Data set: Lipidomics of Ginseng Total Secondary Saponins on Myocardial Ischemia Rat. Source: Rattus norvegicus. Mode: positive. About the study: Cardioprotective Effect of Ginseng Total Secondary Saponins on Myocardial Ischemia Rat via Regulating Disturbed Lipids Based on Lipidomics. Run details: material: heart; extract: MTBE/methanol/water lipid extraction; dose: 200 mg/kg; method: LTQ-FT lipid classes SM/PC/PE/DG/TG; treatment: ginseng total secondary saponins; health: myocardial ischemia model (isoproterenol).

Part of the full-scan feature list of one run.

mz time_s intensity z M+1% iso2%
834.599 750 6.0e6 1 50 13
742.537 750 5.0e5 1 42 14
417.300 750 1.7e5 - - -
772.584 751 3.5e5 1 57 -
794.605 752 2.7e5 1 49 -
734.568 753 4.0e6 1 43 10
731.605 753 7.2e5 1 48 -
836.616 755 5.5e5 1 43 -
760.584 756 3.4e6 1 44 11
810.599 759 8.0e6 1 52 13
792.553 759 9.2e5 1 50 13
405.300 759 2.3e5 - - -
810.633 760 7.0e4 - - -
786.599 762 8.9e6 1 50 12
786.644 764 5.4e4 - - -
786.525 764 4.9e4 - - -
634.540 766 3.7e5 1 56 -
836.616 766 3.0e5 1 58 -
768.553 767 2.3e6 1 47 12
812.616 767 9.0e5 1 59 16
824.615 768 3.9e5 1 54 -
720.589 768 2.8e5 1 34 -
774.600 769 2.8e5 1 42 -
744.553 770 1.9e6 1 45 9
746.605 770 5.9e5 1 49 -
796.621 770 1.3e5 1 64 -
838.631 771 9.0e5 1 55 15
771.636 771 8.6e4 - - -
800.615 772 4.0e5 1 46 -
794.568 772 2.9e5 1 62 -
782.569 773 1.6e5 1 49 -
762.600 775 1.5e6 1 45 8
788.615 777 8.4e6 1 44 11
796.584 777 2.7e5 1 35 -
759.637 778 9.1e5 1 44 13
811.668 780 7.4e5 1 48 -
814.631 780 6.1e5 1 52 -
785.652 781 8.3e5 1 48 11
636.556 781 1.8e5 - - -
548.540 781 8.5e4 - - -
566.551 782 1.9e5 - - -
746.569 784 1.1e6 1 42 12
811.603 784 2.4e5 - - -
686.571 784 2.1e5 - - -
840.647 784 1.0e5 - - -
776.615 784 9.6e4 - - -
592.566 784 9.3e4 - - -
834.600 784 6.2e4 - - -
802.631 785 2.8e5 1 49 -
782.568 785 1.2e5 - - -
758.569 785 1.0e5 - - -
772.585 785 8.5e4 - - -
792.552 785 5.1e4 - - -
748.620 786 2.8e5 - - -
773.652 787 4.7e5 1 43 -
723.510 787 1.1e5 - - -
774.637 787 8.0e4 - - -
734.569 787 7.2e4 - - -
680.479 788 1.4e6 1 46 9
663.453 788 7.2e5 1 45 11
731.491 788 7.8e4 - - -
799.668 791 7.2e5 1 60 11
662.571 792 1.7e6 1 44 11
667.526 792 1.7e5 1 41 -
645.545 792 9.8e4 - - -
769.556 792 5.1e4 - - -
610.184 793 6.7e4 - - -
790.631 794 2.2e5 1 45 -
946.719 794 1.2e5 - - -
792.595 794 4.6e4 - - -
816.647 794 4.5e5 1 48 15
892.678 794 1.7e5 1 59 -
612.556 794 1.1e5 - - -
972.734 795 4.0e4 - - -
787.667 797 3.3e6 1 47 11
813.683 797 2.9e6 1 51 15
638.571 797 1.7e5 1 37 -
868.678 797 1.6e5 1 54 -
842.662 797 1.2e5 1 55 -
406.842 797 8.6e4 2 51 -
834.600 797 6.6e4 - - -
809.650 798 1.1e5 1 33 -
812.605 798 4.7e4 - - -
836.669 798 3.9e4 - - -
594.582 801 2.2e5 1 38 -
835.665 801 8.3e4 - - -
576.571 801 7.0e4 - - -
620.597 802 3.0e5 1 36 -
646.613 802 2.9e5 1 38 -
602.587 802 6.0e4 - - -
774.600 802 5.4e4 - - -
628.602 802 4.9e4 - - -
806.568 803 2.4e4 - - -
654.567 806 4.9e4 - - -
784.586 807 3.4e4 - - -
801.683 808 2.0e6 1 49 12
680.582 808 1.6e5 1 48 -
823.665 808 1.3e5 1 56 -
400.842 808 5.1e4 - - -
827.699 809 1.3e5 1 57 -
793.599 809 2.1e4 - - -
706.597 810 9.7e4 1 39 -
735.573 810 2.0e4 - - -
620.561 811 7.0e4 - - -
608.597 811 5.0e4 - - -
744.592 812 8.7e5 1 52 16
634.613 812 2.5e5 1 39 -
727.565 812 1.8e5 1 46 -
749.547 812 9.5e4 - - -
844.678 812 7.0e4 1 56 -
818.663 812 5.3e4 - - -
765.521 812 4.5e4 - - -
656.594 812 3.6e4 - - -
832.583 812 1.1e4 - - -
974.750 812 1.1e5 1 68 -
895.697 813 2.5e4 - - -
870.694 816 8.8e4 1 57 -
684.202 817 8.2e4 1 41 -
815.622 818 2.1e4 - - -
815.699 820 3.1e6 1 52 13
837.681 820 1.9e5 1 58 -
407.850 820 8.6e4 2 43 -
841.715 820 6.9e4 1 74 -
648.628 821 6.6e5 1 45 11
622.613 821 3.9e5 1 39 -
604.603 821 7.1e4 - - -
630.618 822 1.2e5 1 49 -
644.595 822 4.3e4 - - -
828.647 822 3.5e4 - - -
648.607 822 1.5e4 - - -
670.610 823 8.5e4 1 52 -
845.683 823 2.9e4 - - -
682.597 825 2.4e5 1 46 -
793.599 825 3.1e4 - - -
792.553 825 2.8e4 - - -
808.583 825 1.8e4 - - -
784.585 825 1.2e4 - - -
708.613 826 1.2e5 1 60 -
817.717 827 2.3e4 - - -
627.532 829 3.3e4 - - -
622.576 830 1.5e5 1 45 -
643.505 830 3.3e4 - - -
829.715 831 1.7e5 1 56 -
636.628 832 2.9e5 1 47 -
658.610 832 7.9e4 1 31 -
618.618 832 7.8e4 1 46 -
793.556 832 2.2e4 - - -
662.643 832 4.5e4 1 48 -
816.648 832 1.3e4 - - -
846.694 834 3.4e4 1 49 -
872.710 835 4.7e4 1 63 -
680.515 835 3.0e4 - - -
833.584 841 1.3e5 1 61 -
863.665 842 1.3e5 1 53 -
814.576 842 5.3e4 - - -
632.634 842 4.6e4 - - -
812.653 843 9.0e6 1 58 17
795.628 843 8.9e5 1 61 16
817.610 843 2.9e5 1 67 16
406.327 843 2.8e5 2 48 -
651.648 843 1.7e5 - - -
841.688 843 6.8e4 - - -
813.732 843 4.8e4 - - -
813.717 843 4.3e4 - - -
843.731 843 4.1e4 - - -
650.644 843 2.4e5 - - -
812.759 844 4.1e4 - - -
713.551 845 3.5e4 - - -
840.685 846 7.6e4 - - -
815.580 846 3.2e4 - - -
758.221 848 7.0e4 1 44 -
701.493 850 3.6e4 - - -
815.700 852 2.0e4 - - -
792.553 853 2.3e4 - - -
664.659 855 5.4e4 1 48 -
768.553 855 4.0e4 - - -
680.515 856 3.2e4 - - -
809.621 856 2.6e4 - - -
403.232 857 1.9e4 - - -
968.770 858 2.6e4 - - -
808.583 858 1.2e4 - - -
679.511 859 7.3e4 - - -
927.661 859 1.4e4 - - -
533.527 862 2.3e4 - - -
810.626 862 1.1e4 - - -
764.675 865 5.3e4 1 46 -
816.707 865 5.3e4 1 62 -
790.691 865 4.6e4 1 53 -
738.660 865 2.8e4 1 50 -
918.754 865 2.6e4 - - -
892.738 865 1.3e4 - - -
842.722 868 4.9e4 1 57 -
894.754 869 1.3e5 1 47 17
868.738 869 6.6e4 1 66 -
678.675 870 2.1e4 - - -
899.709 871 2.3e4 - - -
890.781 872 1.7e4 1 45 -
905.678 876 1.1e4 - - -
793.598 877 2.8e4 1 35 -
901.644 877 3.4e4 - - -
